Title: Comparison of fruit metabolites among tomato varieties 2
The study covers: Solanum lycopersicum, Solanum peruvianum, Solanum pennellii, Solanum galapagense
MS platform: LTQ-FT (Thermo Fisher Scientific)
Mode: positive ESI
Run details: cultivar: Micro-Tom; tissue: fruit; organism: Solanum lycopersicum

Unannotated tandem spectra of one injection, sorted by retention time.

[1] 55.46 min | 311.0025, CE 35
strong (25-100%): 245.040, 247.077, 268.936, 283.048
weak (0-25%): 203.094, 205.065, 246.187, 248.195, 267.935, 281.943

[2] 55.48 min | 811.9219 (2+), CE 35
strong (25-100%): 680.185, 680.951, 736.882, 737.527
weak (0-25%): 666.987, 723.560, 788.759, 794.210, 1165.609, 1166.508

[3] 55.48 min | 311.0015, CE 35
strong (25-100%): 245.067, 247.114, 269.017, 282.904
weak (0-25%): 202.985, 204.010, 204.980, 246.242, 248.153, 267.955

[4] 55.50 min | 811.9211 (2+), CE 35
strong (25-100%): 680.609, 736.762, 737.481, 789.015
weak (0-25%): 666.621, 681.382, 723.432, 794.412, 1165.488, 1166.574

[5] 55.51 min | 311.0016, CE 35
strong (25-100%): 245.070, 247.069, 268.916, 282.955
weak (0-25%): 202.999, 205.030, 246.085, 248.143, 267.916, 282.207

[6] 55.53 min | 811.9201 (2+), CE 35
strong (25-100%): 680.526, 737.162
weak (0-25%): 666.608, 681.373, 723.185, 737.958, 789.036, 794.566, 1165.585, 1166.501

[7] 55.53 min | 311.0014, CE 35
strong (25-100%): 245.064, 247.071, 268.940, 283.021
weak (0-25%): 205.005, 210.072, 246.153, 248.131, 267.928, 282.240

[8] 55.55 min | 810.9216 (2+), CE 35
strong (25-100%): 680.055, 736.605
weak (0-25%): 666.090, 722.623, 787.805, 788.513, 1065.443, 1164.464, 1165.471, 1221.569

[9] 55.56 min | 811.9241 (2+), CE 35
strong (25-100%): 680.958, 736.629, 737.464, 789.019
weak (0-25%): 666.989, 680.187, 723.704, 794.107, 1165.489, 1166.493

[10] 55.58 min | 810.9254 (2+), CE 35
strong (25-100%): 679.775, 680.467, 736.249, 736.978, 788.113, 1164.541
weak (0-25%): 722.624, 793.209, 1165.535, 1221.499

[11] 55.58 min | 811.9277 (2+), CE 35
strong (25-100%): 680.645, 736.733, 737.478
weak (0-25%): 666.209, 723.395, 789.028, 794.160, 1165.546, 1166.515, 1223.092

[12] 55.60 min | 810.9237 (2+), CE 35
strong (25-100%): 666.017, 679.868, 680.479, 736.314, 736.984, 1164.505
weak (0-25%): 722.685, 788.064, 793.617, 1165.508

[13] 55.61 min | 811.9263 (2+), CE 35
strong (25-100%): 680.958, 736.845, 737.503
weak (0-25%): 666.931, 680.158, 723.211, 788.809, 794.118, 1165.566, 1166.519

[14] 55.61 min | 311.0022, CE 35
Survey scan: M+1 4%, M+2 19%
strong (25-100%): 245.098, 247.052, 268.991, 282.992
weak (0-25%): 203.074, 204.060, 205.059, 246.129, 267.933, 282.093

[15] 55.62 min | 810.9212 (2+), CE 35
strong (25-100%): 680.019, 736.526
weak (0-25%): 665.846, 722.561, 787.875, 788.552, 793.187, 1164.532, 1165.572, 1221.560

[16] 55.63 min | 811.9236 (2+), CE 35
strong (25-100%): 680.942, 736.733, 737.581
weak (0-25%): 666.528, 680.204, 723.537, 788.761, 794.119, 1165.514, 1166.525

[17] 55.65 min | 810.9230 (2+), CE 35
strong (25-100%): 680.032, 736.541
weak (0-25%): 666.042, 722.561, 737.414, 788.111, 1065.436, 1164.530, 1165.525, 1221.446

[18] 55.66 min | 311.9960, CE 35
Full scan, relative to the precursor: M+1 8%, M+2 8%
strong (25-100%): 246.014, 248.080, 269.963, 283.951
weak (0-25%): 177.022, 204.044, 205.978, 211.093, 247.057, 249.125

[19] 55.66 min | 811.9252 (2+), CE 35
strong (25-100%): 680.156, 680.933, 736.812, 737.486, 788.965
weak (0-25%): 666.986, 723.227, 794.108, 1165.473, 1166.425

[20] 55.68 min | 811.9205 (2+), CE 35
strong (25-100%): 680.549, 736.657, 737.473, 788.987
weak (0-25%): 666.980, 681.495, 723.178, 794.470, 1165.532, 1166.542

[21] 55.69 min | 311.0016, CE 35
strong (25-100%): 245.066, 247.113, 268.895, 283.110
weak (0-25%): 202.970, 205.039, 246.140, 248.173, 267.888, 282.240

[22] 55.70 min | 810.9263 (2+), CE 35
strong (25-100%): 679.739, 680.477, 736.310, 736.948, 788.128, 1164.552
weak (0-25%): 666.068, 723.019, 793.230, 1165.553

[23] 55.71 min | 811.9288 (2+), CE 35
strong (25-100%): 680.755, 737.170
weak (0-25%): 667.027, 680.143, 723.140, 737.983, 788.926, 794.209, 1165.621, 1166.518

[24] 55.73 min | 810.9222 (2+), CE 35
strong (25-100%): 680.391, 736.586
weak (0-25%): 666.060, 679.771, 723.069, 787.838, 788.547, 793.153, 1164.549, 1165.582

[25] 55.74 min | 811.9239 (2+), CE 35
strong (25-100%): 680.598, 736.740, 737.431
weak (0-25%): 666.589, 681.476, 723.095, 788.880, 794.010, 1165.493, 1166.516

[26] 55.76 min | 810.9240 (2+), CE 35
strong (25-100%): 679.871, 736.563
weak (0-25%): 680.501, 722.618, 737.450, 787.842, 788.536, 793.166, 1164.502, 1165.461

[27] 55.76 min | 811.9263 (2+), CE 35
strong (25-100%): 680.940, 736.723, 737.460, 788.961
weak (0-25%): 666.964, 680.202, 723.367, 794.194, 1165.523, 1166.485

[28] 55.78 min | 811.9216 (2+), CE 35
strong (25-100%): 680.938, 737.294
weak (0-25%): 666.794, 680.181, 723.400, 736.465, 737.997, 789.004, 1165.546, 1166.519

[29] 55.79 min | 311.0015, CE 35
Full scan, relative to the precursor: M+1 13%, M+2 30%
strong (25-100%): 245.133, 247.055, 268.970, 283.038
weak (0-25%): 204.053, 205.001, 246.086, 248.052, 268.013, 282.200

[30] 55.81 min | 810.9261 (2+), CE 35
strong (25-100%): 680.002, 736.535
weak (0-25%): 665.821, 722.319, 723.022, 737.438, 787.990, 793.096, 1164.461, 1221.497

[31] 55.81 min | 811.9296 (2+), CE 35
strong (25-100%): 680.714, 737.137
weak (0-25%): 679.943, 681.485, 723.226, 737.957, 788.845, 794.181, 1165.544, 1166.549

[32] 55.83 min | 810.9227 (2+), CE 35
strong (25-100%): 680.038, 736.554
weak (0-25%): 665.996, 722.559, 737.385, 788.109, 793.206, 1164.477, 1165.508, 1221.511

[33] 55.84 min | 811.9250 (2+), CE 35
strong (25-100%): 680.943, 736.643, 737.468
weak (0-25%): 667.058, 680.204, 723.227, 788.988, 794.107, 1165.518, 1166.827

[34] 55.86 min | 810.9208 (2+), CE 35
strong (25-100%): 680.052, 736.348, 736.994, 788.092
weak (0-25%): 666.070, 722.565, 793.278, 1164.501, 1165.530, 1221.552

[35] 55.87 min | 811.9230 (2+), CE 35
strong (25-100%): 680.939, 737.465, 789.024
weak (0-25%): 666.850, 680.194, 723.407, 736.664, 794.466, 1165.576, 1166.510

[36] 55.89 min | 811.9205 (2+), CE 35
strong (25-100%): 680.216, 681.013, 736.752, 737.527, 788.850
weak (0-25%): 666.919, 723.488, 794.118, 1165.535, 1166.503

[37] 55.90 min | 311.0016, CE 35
strong (25-100%): 244.972, 247.057, 268.940, 283.004
weak (0-25%): 204.016, 205.037, 246.027, 248.079, 267.913, 282.063

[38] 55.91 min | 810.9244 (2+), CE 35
strong (25-100%): 679.797, 680.478, 736.303, 736.993, 788.128, 1164.523
weak (0-25%): 666.024, 722.609, 1065.478, 1165.548

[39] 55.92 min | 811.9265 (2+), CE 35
strong (25-100%): 680.962, 736.679, 737.471, 788.969
weak (0-25%): 667.027, 680.156, 723.485, 794.148, 1165.551, 1166.469

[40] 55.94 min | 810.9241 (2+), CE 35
strong (25-100%): 680.134, 736.560
weak (0-25%): 666.077, 722.616, 737.380, 788.041, 793.243, 1065.471, 1164.511, 1165.539

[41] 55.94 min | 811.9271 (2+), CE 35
strong (25-100%): 680.950, 736.802, 737.506
weak (0-25%): 666.732, 680.161, 723.530, 788.911, 794.236, 1165.444, 1166.536

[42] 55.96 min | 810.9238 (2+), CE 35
strong (25-100%): 680.043, 736.564
weak (0-25%): 666.080, 722.592, 737.393, 788.098, 1065.433, 1164.509, 1165.513, 1221.411

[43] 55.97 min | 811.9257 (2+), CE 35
strong (25-100%): 680.636, 736.674, 737.310, 789.014
weak (0-25%): 666.595, 681.424, 723.536, 737.955, 1165.724, 1166.574

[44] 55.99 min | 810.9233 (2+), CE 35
strong (25-100%): 680.111, 722.574, 736.340, 736.962, 788.096, 1164.482
weak (0-25%): 665.965, 793.140, 1065.390, 1165.486

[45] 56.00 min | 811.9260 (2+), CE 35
strong (25-100%): 680.956, 737.214
weak (0-25%): 666.568, 680.140, 723.558, 738.004, 788.975, 794.085, 1165.592, 1166.571

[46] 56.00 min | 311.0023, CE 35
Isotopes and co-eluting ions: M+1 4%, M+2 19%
strong (25-100%): 245.135, 247.060, 268.951, 283.045
weak (0-25%): 205.107, 210.100, 246.062, 248.154, 268.005, 282.129

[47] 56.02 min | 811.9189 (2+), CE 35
strong (25-100%): 680.140, 680.922, 736.668, 737.288, 737.956, 789.024
weak (0-25%): 666.126, 666.995, 1165.641, 1166.546

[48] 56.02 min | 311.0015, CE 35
strong (25-100%): 245.052, 247.164, 268.995, 282.995
weak (0-25%): 203.961, 205.033, 246.158, 248.184, 267.913, 282.147

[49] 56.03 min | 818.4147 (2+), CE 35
strong (25-100%): 680.052, 736.570, 777.801, 778.542, 786.635, 1164.555
weak (0-25%): 787.411, 801.157, 1065.416, 1165.554

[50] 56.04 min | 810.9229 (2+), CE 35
strong (25-100%): 666.006, 679.806, 680.429, 736.281, 736.977, 1164.522
weak (0-25%): 787.823, 788.592, 1165.503, 1221.505

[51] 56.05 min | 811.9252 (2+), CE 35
strong (25-100%): 680.605, 737.170
weak (0-25%): 667.044, 723.139, 737.945, 788.919, 794.165, 1165.546, 1166.556, 1223.573

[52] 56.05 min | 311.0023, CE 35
strong (25-100%): 245.044, 247.013, 268.998, 283.101
weak (0-25%): 204.116, 205.074, 246.211, 248.101, 268.014, 282.236

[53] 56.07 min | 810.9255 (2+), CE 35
strong (25-100%): 680.042, 736.332, 736.934
weak (0-25%): 665.985, 722.676, 787.693, 788.479, 793.207, 1065.433, 1164.549

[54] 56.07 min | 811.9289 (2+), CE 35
strong (25-100%): 680.920, 736.678, 737.437, 788.835
weak (0-25%): 666.718, 680.144, 723.535, 794.131, 1165.499, 1166.492

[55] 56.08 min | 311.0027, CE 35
strong (25-100%): 245.061, 247.074, 268.926, 283.054
weak (0-25%): 202.988, 204.993, 246.197, 248.157, 267.923, 282.196

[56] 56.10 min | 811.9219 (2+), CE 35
strong (25-100%): 680.198, 680.863, 736.791, 737.510, 788.954
weak (0-25%): 666.941, 681.476, 723.258, 794.498, 1166.476

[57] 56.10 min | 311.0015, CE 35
strong (25-100%): 245.061, 247.031, 269.062, 283.000
weak (0-25%): 204.078, 205.024, 246.028, 248.097, 267.939, 282.126

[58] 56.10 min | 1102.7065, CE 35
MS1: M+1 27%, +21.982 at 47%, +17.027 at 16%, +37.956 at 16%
strong (25-100%): 648.236, 665.274, 666.337, 1084.511
weak (0-25%): 485.321, 486.299, 647.279, 892.422, 893.304, 1044.565

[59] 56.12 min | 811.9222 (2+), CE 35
strong (25-100%): 680.908, 736.656, 737.434
weak (0-25%): 666.690, 680.224, 723.404, 788.907, 794.086, 1165.534, 1166.531

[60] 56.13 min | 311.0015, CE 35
strong (25-100%): 245.112, 247.080, 268.962, 283.022
weak (0-25%): 202.965, 205.050, 246.137, 248.137, 268.028, 282.104
